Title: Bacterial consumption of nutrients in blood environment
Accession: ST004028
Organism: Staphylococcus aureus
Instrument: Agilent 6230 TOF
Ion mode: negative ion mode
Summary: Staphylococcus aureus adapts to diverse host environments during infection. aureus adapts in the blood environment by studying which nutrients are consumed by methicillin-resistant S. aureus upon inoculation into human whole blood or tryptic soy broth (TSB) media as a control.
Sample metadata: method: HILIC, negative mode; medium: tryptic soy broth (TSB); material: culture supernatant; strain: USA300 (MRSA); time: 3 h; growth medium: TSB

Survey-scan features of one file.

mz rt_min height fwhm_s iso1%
94.924 4.73 6.2e3 10 -
424.156 4.75 6.4e3 5 -
305.099 4.77 1.2e4 6 -
341.122 4.77 9.6e3 6 -
694.272 4.77 8.1e3 19 -
399.217 4.78 1.2e4 9 -
499.225 4.78 1.1e4 6 -
808.304 4.80 1.6e4 4 -
329.029 4.80 1.5e4 5 -
705.336 4.80 1.4e4 9 -
427.187 4.80 1.4e4 27 -
542.317 4.80 9.5e3 15 -
280.105 4.80 8.2e3 6 -
491.251 4.82 5.2e4 4 34
249.086 4.82 3.9e4 5 -
241.056 4.82 3.9e4 4 -
586.267 4.82 3.5e4 9 -
588.109 4.82 3.4e4 10 26
261.041 4.82 2.6e4 4 -
342.121 4.82 1.5e4 13 -
613.308 4.83 2.6e4 20 -
607.218 4.83 2.0e4 8 -
685.390 4.83 1.6e4 15 -
752.406 4.83 1.2e4 16 -
180.065 4.85 4.4e4 5 -
455.225 4.85 4.1e4 6 -
171.005 4.85 4.1e4 11 -
327.123 4.85 4.0e4 26 -
587.368 4.85 3.7e4 8 -
390.180 4.85 3.6e4 19 -
294.119 4.85 3.0e4 50 -
272.122 4.85 2.4e4 5 -
672.398 4.85 1.3e4 24 -
606.315 4.85 1.3e4 7 -
531.217 4.85 1.3e4 18 -
220.073 4.85 1.2e4 19 -
756.473 4.85 1.1e4 6 -
470.240 4.85 1.1e4 6 -
726.466 4.85 1.1e4 9 -
622.319 4.85 1.0e4 4 -
210.075 4.87 5.3e4 6 -
202.122 4.87 5.2e4 17 -
221.091 4.87 5.0e4 18 -
423.192 4.87 4.5e4 7 -
451.237 4.87 4.3e4 10 28
382.185 4.87 4.1e4 59 -
523.240 4.87 4.1e4 27 -
403.229 4.87 3.1e4 8 -
467.232 4.87 3.0e4 10 -
560.311 4.87 2.8e4 11 -
475.243 4.87 2.8e4 5 -
645.365 4.87 2.7e4 15 36
477.262 4.87 2.6e4 4 -
458.197 4.87 2.6e4 42 -
320.156 4.87 2.6e4 7 -
437.219 4.87 2.4e4 9 -
417.204 4.87 2.3e4 15 -
696.426 4.87 2.3e4 15 -
275.071 4.87 2.3e4 15 -
493.234 4.87 2.2e4 33 -
427.180 4.87 2.2e4 4 -
501.240 4.87 2.1e4 22 51
524.338 4.87 2.0e4 13 -
458.259 4.87 2.0e4 29 -
404.169 4.87 2.0e4 5 -
520.274 4.87 1.9e4 15 -
335.086 4.87 1.9e4 36 -
289.079 4.87 1.9e4 14 -
466.241 4.87 1.9e4 23 -
502.318 4.87 1.8e4 10 -
232.058 4.87 1.7e4 5 -
180.972 4.87 1.6e4 74 -
476.228 4.87 1.3e4 13 -
641.395 4.87 1.3e4 12 -
385.240 4.87 1.2e4 5 -
766.500 4.87 1.1e4 7 -
348.147 4.87 1.1e4 6 -
609.301 4.87 9.6e3 7 -
456.231 4.88 4.8e4 7 -
232.125 4.88 4.0e4 8 -
264.118 4.88 3.8e4 28 -
255.062 4.88 3.2e4 8 -
386.139 4.88 2.7e4 16 -
280.145 4.88 2.4e4 4 -
483.223 4.88 2.1e4 22 -
311.047 4.88 2.0e4 23 -
459.234 4.88 2.0e4 7 -
596.296 4.88 1.7e4 18 -
607.336 4.88 1.1e4 10 -
194.048 4.88 9.6e3 15 -
689.378 4.88 9.2e3 7 -
498.231 4.88 8.2e3 5 -
398.172 4.90 4.7e4 6 -
253.099 4.90 3.2e4 6 -
270.101 4.90 2.3e4 9 -
624.315 4.90 1.2e4 8 -
309.110 4.92 5.3e4 18 -
629.402 4.92 1.9e4 7 -
585.278 4.92 1.5e4 7 -
580.322 4.93 3.8e4 5 -
360.134 4.93 3.1e4 6 -
587.349 4.93 2.7e4 4 -
307.115 4.93 2.7e4 7 -
226.074 4.93 2.5e4 6 -
592.314 4.93 2.2e4 15 -
718.411 4.93 2.2e4 17 -
495.204 4.93 2.1e4 12 -
585.285 4.93 1.9e4 16 -
631.380 4.93 1.6e4 12 -
597.288 4.93 1.4e4 14 -
663.366 4.93 1.4e4 15 -
614.307 4.93 1.3e4 14 -
655.358 4.93 1.3e4 11 -
652.332 4.93 1.2e4 10 -
565.262 4.93 9.8e3 4 -
507.252 4.95 4.1e4 13 -
443.249 4.95 4.0e4 16 -
661.380 4.95 3.1e4 13 -
586.296 4.95 3.0e4 6 -
550.315 4.95 2.8e4 7 -
620.327 4.95 2.6e4 5 -
509.254 4.95 2.5e4 9 36
504.289 4.95 2.2e4 8 -
469.229 4.95 2.2e4 20 -
594.307 4.95 2.0e4 9 -
647.365 4.95 1.9e4 7 -
685.386 4.95 1.8e4 12 -
603.362 4.95 1.8e4 11 -
691.384 4.95 1.6e4 4 -
659.375 4.95 1.6e4 16 -
655.366 4.95 1.5e4 17 -
636.324 4.95 1.5e4 20 -
512.249 4.95 1.5e4 13 -
593.318 4.95 1.4e4 11 -
705.387 4.95 1.4e4 4 -
521.245 4.95 1.3e4 14 -
537.239 4.95 1.3e4 13 -
598.284 4.95 1.2e4 14 -
693.369 4.95 1.2e4 6 -
470.154 4.95 1.2e4 4 -
703.386 4.95 1.2e4 15 -
543.255 4.95 1.2e4 18 -
555.262 4.95 1.1e4 7 -
345.180 4.97 5.2e4 21 -
385.171 4.97 4.3e4 6 -
735.393 4.97 4.2e4 6 48
402.161 4.97 2.9e4 9 -
319.113 4.97 2.9e4 6 -
604.326 4.97 2.7e4 11 62
428.189 4.97 2.2e4 11 -
508.266 4.97 2.2e4 22 -
411.194 4.97 2.1e4 6 -
610.305 4.97 2.0e4 4 -
622.310 4.97 1.8e4 7 -
581.307 4.97 8.9e3 9 -
818.323 4.98 3.9e4 6 -
287.116 4.98 3.4e4 11 -
570.379 4.98 3.4e4 6 -
450.231 4.98 1.5e4 11 -
176.090 4.98 1.4e4 7 -
413.172 4.98 1.1e4 5 -
514.314 5.00 4.9e4 16 -
230.011 5.00 4.3e4 9 -
337.168 5.00 4.0e4 8 -
382.180 5.00 3.4e4 7 -
372.148 5.00 2.9e4 6 -
317.094 5.00 2.8e4 26 -
314.198 5.00 2.7e4 6 -
538.353 5.00 2.5e4 5 -
351.182 5.00 2.4e4 7 -
303.090 5.00 2.2e4 19 -
529.249 5.00 2.0e4 6 -
539.140 5.00 1.9e4 17 -
433.242 5.00 1.7e4 9 -
166.062 5.00 1.5e4 5 -
601.370 5.00 1.3e4 6 -
391.104 5.00 1.1e4 5 -
290.122 5.00 1.0e4 17 -
418.147 5.00 9.2e3 7 -
613.388 5.02 5.0e4 13 -
377.085 5.02 4.4e4 6 -
130.086 5.02 2.9e4 9 -
313.093 5.02 2.8e4 8 -
416.171 5.02 2.7e4 14 -
381.181 5.02 2.6e4 6 -
285.081 5.02 2.4e4 10 -
341.131 5.02 2.2e4 15 -
228.142 5.02 1.9e4 13 -
289.083 5.02 1.7e4 7 -
515.286 5.02 1.5e4 9 -
461.082 5.02 1.4e4 4 -
476.241 5.02 1.3e4 4 -
595.369 5.02 1.2e4 9 -
436.210 5.02 1.1e4 8 -
379.173 5.03 4.9e4 11 -
346.076 5.03 3.8e4 7 -
386.143 5.03 3.5e4 7 -
310.101 5.03 3.3e4 11 -
427.189 5.03 3.2e4 9 -
270.141 5.03 3.1e4 5 -
669.393 5.03 3.0e4 9 -
621.199 5.03 2.9e4 8 -
333.075 5.03 2.8e4 9 -
250.102 5.03 2.7e4 9 -
430.176 5.03 2.7e4 8 -
291.117 5.03 1.9e4 10 -
541.140 5.03 1.9e4 13 -
655.177 5.03 1.6e4 7 -
306.116 5.03 1.6e4 5 -
216.034 5.03 1.5e4 5 -
348.072 5.03 1.4e4 11 -
220.080 5.03 1.3e4 4 -
314.103 5.03 1.1e4 5 -
506.261 5.05 4.5e4 11 -
263.070 5.05 4.4e4 5 -
572.306 5.05 4.0e4 7 -
215.138 5.05 3.8e4 7 -
355.137 5.05 3.6e4 16 -
467.219 5.05 3.3e4 8 -
479.241 5.05 3.3e4 12 -
511.241 5.05 2.8e4 16 -
271.087 5.05 2.8e4 5 -
395.176 5.05 2.6e4 8 -
235.107 5.05 2.5e4 5 -
202.071 5.05 2.4e4 7 -
626.297 5.05 2.0e4 16 -
311.040 5.05 1.9e4 4 -
320.150 5.05 1.9e4 12 -
184.019 5.05 1.8e4 4 -
645.351 5.05 1.8e4 8 -
499.228 5.05 1.6e4 16 -
496.308 5.05 1.5e4 9 -
439.284 5.05 1.3e4 6 -
628.296 5.05 1.3e4 6 -
273.139 5.05 1.3e4 7 -
538.270 5.07 4.9e4 13 -
294.124 5.07 4.6e4 8 -
519.259 5.07 3.7e4 7 -
280.109 5.07 3.6e4 10 -
671.398 5.07 2.9e4 21 -
455.217 5.07 2.7e4 14 -
519.311 5.07 2.6e4 12 -
464.230 5.07 2.3e4 6 -
246.025 5.07 2.1e4 9 -
194.048 5.07 2.0e4 8 -
705.227 5.07 1.7e4 8 -
174.076 5.07 1.5e4 10 -
480.231 5.07 1.5e4 12 -
624.308 5.07 1.4e4 7 -
612.290 5.07 1.2e4 6 -
494.241 5.07 1.0e4 9 -
617.381 5.08 5.0e4 20 -
497.223 5.08 4.1e4 12 -
361.154 5.08 3.7e4 8 -
439.203 5.08 3.4e4 10 -
495.211 5.08 3.4e4 7 -
524.267 5.08 3.2e4 17 -
423.202 5.08 2.8e4 11 -
790.296 5.08 2.5e4 7 -
249.092 5.08 2.4e4 7 -
591.325 5.08 2.4e4 20 -
623.335 5.08 2.3e4 14 -
88.040 5.08 1.7e4 10 -
651.343 5.08 1.6e4 17 -
500.284 5.08 1.4e4 7 -
689.373 5.08 1.3e4 9 -
608.297 5.08 1.2e4 8 -
637.331 5.08 1.2e4 8 -
609.312 5.08 1.2e4 12 -
570.259 5.08 1.2e4 6 -
620.311 5.08 1.1e4 5 -
752.395 5.08 1.1e4 4 -
438.209 5.08 8.9e3 9 -
804.409 5.08 8.7e3 4 -
562.314 5.10 5.3e4 7 -
643.335 5.10 4.9e4 8 -
392.113 5.10 4.6e4 6 -
523.218 5.10 4.6e4 6 -
629.353 5.10 3.5e4 4 -
578.297 5.10 3.0e4 19 -
577.295 5.10 2.9e4 5 -
417.215 5.10 2.9e4 5 -
510.262 5.10 2.8e4 9 -
516.274 5.10 2.7e4 5 -
677.356 5.10 2.4e4 8 48
705.354 5.10 2.1e4 6 -
592.301 5.10 2.1e4 4 57
647.364 5.10 2.0e4 5 -
719.374 5.10 2.0e4 6 -
478.247 5.10 1.9e4 6 -
502.274 5.10 1.8e4 7 -
522.264 5.10 1.8e4 6 -
691.360 5.10 1.7e4 6 -
594.281 5.10 1.7e4 6 -
659.357 5.10 1.6e4 4 -
788.415 5.10 1.4e4 5 -
746.410 5.10 1.4e4 6 -
303.143 5.10 1.4e4 5 -
665.340 5.10 1.2e4 4 -
707.354 5.10 1.2e4 5 -
762.420 5.10 1.2e4 5 -
802.429 5.10 1.1e4 4 -
565.282 5.10 1.1e4 9 -
581.297 5.10 1.1e4 6 -
411.175 5.10 1.0e4 6 -
776.413 5.10 9.9e3 5 -
732.399 5.10 9.4e3 5 -
760.418 5.10 8.6e3 5 -
342.165 5.12 5.2e4 4 -
657.333 5.12 5.0e4 4 -
448.228 5.12 2.8e4 7 -
564.289 5.12 2.8e4 7 -
682.377 5.12 2.6e4 5 -
536.278 5.12 2.2e4 11 -
702.399 5.12 1.3e4 4 -
704.383 5.12 1.0e4 5 -
714.434 5.13 3.3e4 6 -
843.479 5.13 1.5e4 5 -
716.414 5.13 1.1e4 4 -
670.410 5.15 3.8e4 5 -
601.353 5.15 3.6e4 4 -
460.240 5.15 3.4e4 4 -
767.464 5.15 1.8e4 4 -
397.243 5.17 4.0e4 4 -
557.313 5.17 2.5e4 11 -
482.296 5.17 2.1e4 4 -
357.209 5.17 1.7e4 10 -
284.160 5.18 4.2e4 4 -
304.149 5.18 4.1e4 7 20
551.316 5.18 3.4e4 7 -
159.076 5.18 1.8e4 4 -
281.111 5.18 1.5e4 3 -
214.032 5.20 5.1e4 4 -
295.139 5.20 4.3e4 3 17
236.014 5.20 3.9e4 4 -
304.001 5.20 3.6e4 4 -
162.067 5.20 3.4e4 4 -
371.989 5.20 2.8e4 5 -
643.938 5.20 2.5e4 4 -
439.976 5.20 2.4e4 4 -
575.951 5.20 2.4e4 4 -
507.963 5.20 2.3e4 4 -
711.926 5.20 2.3e4 4 -
704.357 5.20 2.0e4 3 44
145.060 5.20 1.6e4 4 -
772.347 5.20 1.4e4 8 -
339.078 5.20 1.3e4 3 -
262.085 5.20 1.3e4 4 -
840.334 5.20 1.1e4 11 -
420.136 5.20 1.1e4 10 -
257.074 5.20 9.9e3 7 -
200.017 5.20 9.2e3 6 -
357.974 5.20 7.8e3 4 -
337.062 5.20 7.1e3 6 -
779.912 5.22 1.8e4 4 -
847.902 5.22 1.4e4 4 -
289.986 5.22 9.2e3 4 -
718.396 5.22 9.1e3 3 -
1024.342 5.22 8.8e3 3 -
888.368 5.22 6.1e3 4 -
996.821 5.25 4.4e4 25 23
1064.808 5.25 4.3e4 23 23
1132.795 5.25 3.9e4 7 26
758.865 5.25 3.3e4 42 -
690.878 5.25 3.2e4 45 13
622.890 5.25 2.7e4 49 16
894.840 5.25 2.6e4 26 -
1030.815 5.25 2.0e4 6 -
1166.790 5.25 1.6e4 5 -
929.838 5.25 1.2e4 25 -
725.374 5.25 1.1e4 25 -
793.362 5.25 1.0e4 23 -
861.349 5.25 8.9e3 27 126
691.380 5.25 8.9e3 47 47
827.355 5.25 8.7e3 24 58
1031.319 5.25 8.7e3 5 -
387.115 5.25 7.9e3 6 -
1099.307 5.25 7.6e3 5 -
1167.293 5.25 7.1e3 5 -
554.903 5.25 7.0e3 38 -
325.063 5.25 6.6e3 6 -
318.067 5.27 1.1e4 3 -
386.054 5.27 9.0e3 4 -
522.027 5.27 6.1e3 4 -
363.037 5.27 5.9e3 5 -
525.229 5.28 1.2e4 5 -
1066.349 5.28 1.1e4 7 30
593.216 5.28 7.0e3 6 -
908.321 5.28 6.2e3 10 45
388.020 5.30 5.1e4 5 13
456.007 5.30 4.9e4 5 14
116.071 5.30 4.2e4 5 -
591.982 5.30 3.9e4 4 -
659.970 5.30 3.5e4 5 17
523.995 5.30 3.1e4 5 -
727.957 5.30 2.9e4 5 21
795.944 5.30 2.9e4 5 -
162.074 5.30 2.5e4 5 -
931.919 5.30 1.9e4 6 28
999.906 5.30 1.7e4 5 22
